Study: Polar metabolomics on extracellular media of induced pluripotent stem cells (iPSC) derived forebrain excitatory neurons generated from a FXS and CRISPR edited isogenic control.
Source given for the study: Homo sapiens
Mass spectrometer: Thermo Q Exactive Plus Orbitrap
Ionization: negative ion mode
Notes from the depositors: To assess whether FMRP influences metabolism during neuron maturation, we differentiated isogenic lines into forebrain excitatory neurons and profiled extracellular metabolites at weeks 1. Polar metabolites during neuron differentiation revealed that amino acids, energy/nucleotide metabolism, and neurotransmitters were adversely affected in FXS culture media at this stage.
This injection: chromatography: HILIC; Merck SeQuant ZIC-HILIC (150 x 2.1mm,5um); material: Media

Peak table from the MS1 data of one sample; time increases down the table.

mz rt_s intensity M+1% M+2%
123.066 300 5.5e4 - -
245.079 300 5.1e4 - -
280.095 300 5.1e4 - -
199.098 300 4.9e4 - -
376.163 300 4.6e4 - -
256.120 300 4.5e4 - -
305.127 300 4.4e4 - -
243.062 300 4.3e4 - -
308.127 300 4.1e4 - -
266.105 300 3.7e4 - -
221.057 300 3.6e4 - -
233.104 300 3.4e4 - -
306.111 300 3.4e4 - -
578.187 300 3.4e4 - -
240.108 300 3.3e4 - -
277.185 300 3.2e4 - -
326.141 300 4.0e4 - -
204.064 301 2.5e5 - -
100.998 301 1.0e5 - -
180.077 301 9.1e4 - -
188.082 301 7.1e4 - -
93.045 301 6.7e4 - -
109.003 301 6.6e4 - -
187.095 301 6.6e4 - -
292.132 301 4.9e4 - -
299.114 301 3.6e4 - -
310.131 301 3.5e4 - -
457.271 301 3.7e4 34 -
202.108 303 2.1e5 - -
338.037 303 1.7e5 11 -
217.073 303 1.1e5 - -
176.071 303 9.3e4 - -
139.006 303 9.1e4 - -
123.044 303 8.9e4 - -
221.154 303 8.7e4 - -
164.052 303 7.7e4 - -
107.060 303 7.0e4 - -
107.049 303 7.0e4 - -
150.055 303 7.0e4 - -
208.062 303 5.5e4 - -
113.023 303 5.0e4 - -
194.056 303 4.8e4 - -
124.059 303 4.7e4 - -
273.111 303 4.5e4 - -
308.115 303 4.1e4 - -
94.037 303 4.0e4 - -
265.044 303 4.0e4 - -
295.119 303 3.5e4 - -
266.119 304 1.7e5 27 -
251.106 304 1.4e5 8 -
164.081 304 1.4e5 - -
160.070 304 9.3e4 - -
149.035 304 8.5e4 - -
181.051 304 7.5e4 - -
211.097 304 6.6e4 - -
197.058 304 6.5e4 - -
141.020 304 6.1e4 - -
186.041 304 6.0e4 - -
178.050 304 5.8e4 - -
310.108 304 5.8e4 - -
230.093 304 5.3e4 - -
157.086 304 5.0e4 - -
262.085 304 3.4e4 - -
398.087 304 2.0e5 - -
273.076 304 3.5e4 - -
270.100 304 3.3e4 - -
170.996 305 2.7e5 - -
267.066 305 1.3e5 - -
154.086 305 6.0e4 - -
386.182 305 4.4e4 - -
245.116 305 4.0e4 - -
253.145 305 3.7e4 - -
619.273 307 1.0e5 35 -
72.008 307 6.7e4 - -
274.130 307 4.0e4 - -
369.131 307 3.7e4 - -
235.134 307 3.6e4 - -
641.255 307 3.5e4 - -
479.202 308 1.0e5 28 -
163.039 308 5.8e4 - -
123.901 308 4.1e4 - -
152.107 310 1.4e5 - -
173.100 310 1.4e5 - -
110.096 310 8.8e4 - -
165.091 310 8.1e4 - -
356.140 310 6.2e4 - -
230.140 310 5.7e4 - -
171.102 310 5.7e4 - -
151.070 310 5.5e4 - -
135.050 310 4.4e4 - -
91.039 310 4.3e4 - -
168.066 310 4.0e4 - -
468.129 310 1.9e5 - -
585.289 311 1.3e5 - -
96.976 311 5.2e4 - -
93.044 311 5.1e4 - -
199.081 311 4.8e4 - -
132.867 311 4.0e4 - -
141.066 313 7.0e4 - -
194.118 313 5.9e4 - -
141.030 313 5.7e4 - -
168.049 313 5.6e4 - -
186.041 313 5.4e4 - -
249.154 313 5.0e4 - -
205.092 313 4.7e4 - -
503.229 313 4.5e4 19 -
143.070 313 4.2e4 - -
79.956 313 3.5e4 - -
310.029 313 3.4e4 - -
294.146 314 7.2e4 - -
137.071 314 5.6e4 - -
126.030 314 4.8e4 - -
109.003 314 4.5e4 - -
586.292 314 3.6e4 22 -
172.957 315 1.4e5 - -
115.039 315 6.9e4 - -
607.271 315 5.8e4 32 -
71.012 315 5.0e4 - -
178.050 315 4.8e4 - -
103.998 315 4.6e4 - -
180.041 315 4.2e4 - -
176.065 315 4.1e4 - -
314.123 317 1.7e5 8 -
164.065 317 8.7e4 - -
182.963 317 7.8e4 - -
162.959 317 6.9e4 - -
160.087 317 5.0e4 - -
187.098 317 5.0e4 - -
93.019 317 4.7e4 - -
125.071 317 4.5e4 - -
153.066 317 4.5e4 - -
199.098 317 4.4e4 - -
137.054 317 4.0e4 - -
74.992 317 3.6e4 - -
168.077 317 3.6e4 - -
377.118 317 1.1e5 11 -
102.055 318 9.3e4 - -
230.068 318 8.9e4 - -
134.054 318 6.9e4 - -
141.020 318 6.6e4 - -
154.946 318 6.1e4 - -
231.089 318 6.0e4 - -
188.082 318 5.8e4 - -
276.083 318 5.8e4 - -
201.041 318 5.4e4 - -
96.044 318 5.2e4 - -
149.071 318 5.0e4 - -
126.055 318 4.8e4 - -
168.041 318 4.5e4 - -
120.032 318 4.4e4 - -
188.046 318 4.1e4 - -
124.039 318 4.0e4 - -
72.992 318 3.8e4 - -
188.065 318 3.5e4 - -
248.115 318 3.5e4 - -
90.970 320 9.9e4 - -
115.003 320 8.5e4 - -
100.984 320 5.1e4 - -
317.149 320 6.8e4 15 -
206.046 321 6.1e4 - -
88.039 321 6.0e4 - -
163.039 321 5.2e4 - -
228.932 321 4.2e4 - -
283.164 323 7.9e4 - -
139.014 323 4.7e4 - -
167.107 323 3.9e4 - -
84.044 324 7.2e4 - -
84.019 324 6.8e4 - -
170.071 324 6.3e4 - -
215.105 324 6.2e4 - -
206.068 324 5.9e4 - -
174.041 324 5.8e4 - -
207.088 324 5.7e4 - -
137.054 324 5.1e4 - -
106.048 324 4.9e4 - -
163.050 324 4.8e4 - -
192.088 324 4.4e4 - -
171.030 324 4.0e4 - -
390.168 324 3.5e4 - -
188.092 326 2.8e5 - -
136.998 326 4.4e4 - -
211.062 326 4.3e4 - -
107.060 326 4.2e4 - -
176.093 326 3.6e4 - -
103.039 326 3.3e4 - -
552.222 326 3.6e4 - -
138.019 327 7.9e4 - -
109.003 327 7.2e4 - -
106.044 327 6.2e4 - -
84.027 327 5.8e4 - -
299.066 327 5.4e4 - -
126.019 327 5.4e4 - -
151.070 327 5.1e4 - -
156.066 327 4.1e4 - -
519.155 327 5.0e4 - -
166.061 328 2.0e5 - -
215.068 328 5.8e4 - -
270.111 328 5.5e4 - -
123.066 328 5.3e4 - -
148.070 328 5.3e4 - -
139.061 328 5.0e4 - -
141.020 328 4.8e4 - -
71.012 328 4.5e4 - -
72.992 328 4.2e4 - -
222.077 329 1.8e5 4 -
411.057 329 7.4e4 - -
122.071 330 2.4e5 - -
219.077 330 6.2e4 - -
757.255 331 8.2e4 - -
337.017 331 4.4e4 - -
410.160 331 3.2e4 - -
130.081 333 1.6e5 - -
129.055 333 1.3e5 - -
401.162 333 3.7e4 - -
95.979 334 9.8e4 - -
208.072 334 6.2e4 - -
250.085 334 5.7e4 - -
257.079 334 4.2e4 - -
164.082 336 1.5e5 - -
281.151 336 5.2e4 - -
293.049 336 5.6e4 - -
508.208 336 5.3e4 - -
76.003 337 2.5e5 - -
106.979 337 1.6e5 - -
91.021 337 1.0e5 - -
97.162 337 6.6e4 - -
236.971 337 1.9e5 - -
449.183 337 4.7e4 - -
237.051 338 1.9e5 - -
277.071 338 7.2e4 - -
448.180 341 2.7e5 - -
199.073 341 2.3e5 - -
223.073 341 1.7e5 - -
255.100 341 1.4e5 - -
241.085 341 1.0e5 - -
475.156 343 3.1e5 - -
93.970 343 2.1e5 - -
193.065 343 1.6e5 - -
479.183 343 8.1e4 - -
131.092 344 2.8e5 - -
713.292 344 2.3e5 - -
239.081 344 2.1e5 - -
251.071 344 2.0e5 - -
139.050 344 1.9e5 - -
106.979 344 1.5e5 - -
473.175 344 1.1e5 - -
293.049 344 1.0e5 - -
253.086 344 2.7e5 - -
117.020 345 3.1e5 - -
130.101 345 3.0e5 - -
130.073 345 2.4e5 - -
94.003 345 2.0e5 - -
143.035 345 1.6e5 - -
136.005 345 1.2e5 - -
240.084 346 1.3e5 - -
130.098 347 2.7e5 - -
224.094 347 1.4e5 - -
97.162 348 1.5e5 - -
75.007 350 3.0e5 - -
299.092 350 1.5e5 - -
317.102 350 1.3e5 - -
237.157 350 4.9e4 - -
138.066 351 3.3e5 - -
135.030 351 2.0e5 - -
158.071 351 1.9e5 - -
119.060 351 1.7e5 - -
160.062 351 1.6e5 - -
284.268 351 1.4e5 - -
230.104 351 1.4e5 - -
160.896 351 1.4e5 - -
73.028 351 1.1e5 - -
229.084 351 1.1e5 - -
257.115 351 1.1e5 - -
232.084 351 8.5e4 - -
156.066 352 5.0e4 - -
150.038 354 1.9e5 - -
550.191 354 5.8e4 - -
530.239 354 3.5e4 - -
549.199 355 1.7e5 - -
124.970 355 4.2e4 - -
228.205 355 4.2e4 - -
390.097 355 3.9e4 - -
503.193 355 3.5e4 - -
417.155 356 3.5e4 - -
130.071 357 1.1e5 - -
192.066 357 4.4e4 - -
87.044 358 2.9e5 - -
130.093 358 2.1e5 - -
188.093 358 1.5e5 - -
142.065 358 1.5e5 - -
159.092 358 1.1e5 - -
130.100 358 1.0e5 - -
135.944 358 7.5e4 - -
513.146 358 4.9e4 - -
135.055 360 1.9e5 - -
123.019 360 1.6e5 - -
89.013 360 1.6e5 - -
310.097 360 1.5e5 29 -
130.134 360 1.4e5 - -
154.057 360 1.4e5 - -
200.057 360 1.3e5 - -
147.030 360 1.3e5 - -
164.082 360 1.2e5 - -
130.073 360 1.2e5 - -
142.040 360 1.0e5 - -
88.039 360 1.0e5 - -
176.057 360 8.8e4 - -
172.070 360 7.6e4 - -
130.094 360 7.6e4 - -
115.014 360 7.3e4 - -
158.054 360 6.9e4 - -
757.254 360 6.5e4 - -
118.003 360 6.3e4 - -
180.033 360 6.2e4 - -
115.029 360 5.9e4 - -
115.050 360 5.8e4 - -
215.068 360 5.6e4 - -
170.072 360 5.4e4 - -
119.035 360 5.3e4 - -
178.073 360 5.2e4 - -
277.013 360 5.2e4 - -
231.100 360 5.1e4 - -
181.051 360 4.9e4 - -
164.057 360 4.7e4 - -
104.024 360 4.5e4 - -
137.054 360 4.2e4 - -
137.071 360 4.1e4 - -
221.067 360 4.1e4 - -
480.214 360 4.0e4 - -
411.057 361 2.6e5 16 15
100.039 361 1.6e5 - -
238.108 361 7.2e4 - -
108.032 361 6.4e4 - -
278.117 361 6.3e4 - -
131.060 361 5.2e4 - -
383.057 361 5.2e4 - -
144.019 361 5.2e4 - -
160.070 361 5.0e4 - -
231.088 361 4.9e4 - -
214.110 361 4.7e4 - -
221.104 361 4.6e4 - -
419.043 361 4.4e4 - -
188.082 361 4.4e4 - -
204.079 362 1.1e5 - -
157.076 362 8.6e4 - -
140.045 362 6.6e4 - -
124.990 362 6.0e4 - -
242.115 362 5.6e4 - -
186.055 362 5.5e4 - -
151.039 362 4.7e4 - -
367.062 362 4.0e4 - -
165.018 362 3.9e4 - -
489.035 362 3.8e4 - -
428.132 363 8.8e4 13 -
689.236 363 6.0e4 - -
407.173 363 5.3e4 - -
565.243 363 4.9e4 26 -
579.208 363 3.3e4 - -
146.045 364 2.4e5 - -
375.135 364 6.2e4 - -
429.155 364 1.8e5 - -
414.171 364 8.6e4 - -
158.060 365 1.9e5 - -
156.102 365 6.5e4 - -
321.146 365 5.6e4 - -
215.023 365 3.9e4 - -
377.048 365 3.3e4 - -
87.044 367 2.9e5 - -
225.064 367 2.7e5 13 -
245.093 367 1.2e5 - -
278.141 367 4.4e4 - -
430.158 367 4.1e4 - -
115.058 367 4.1e4 - -
243.088 367 3.5e4 - -
378.050 367 3.5e4 - -
366.139 367 9.9e4 - -
644.268 367 4.7e4 27 -
416.098 367 3.3e4 - -
342.124 368 5.7e4 31 -
504.198 368 1.2e5 29 -
516.256 368 3.3e4 - -
144.045 370 2.2e5 - -
96.081 370 1.3e5 - -
180.102 370 8.5e4 - -
94.037 370 4.9e4 - -
198.113 370 4.8e4 - -
189.089 370 4.2e4 - -
233.057 370 3.9e4 - -
261.088 370 3.6e4 - -
136.039 370 3.2e4 - -
579.239 370 1.5e5 24 -
93.045 371 2.9e5 - -
94.003 371 1.7e5 - -
138.091 371 1.5e5 - -
363.103 371 1.2e5 10 -
165.077 371 1.2e5 - -
174.055 371 6.7e4 - -
153.030 371 6.5e4 - -
141.066 371 6.0e4 - -
265.057 371 5.8e4 - -
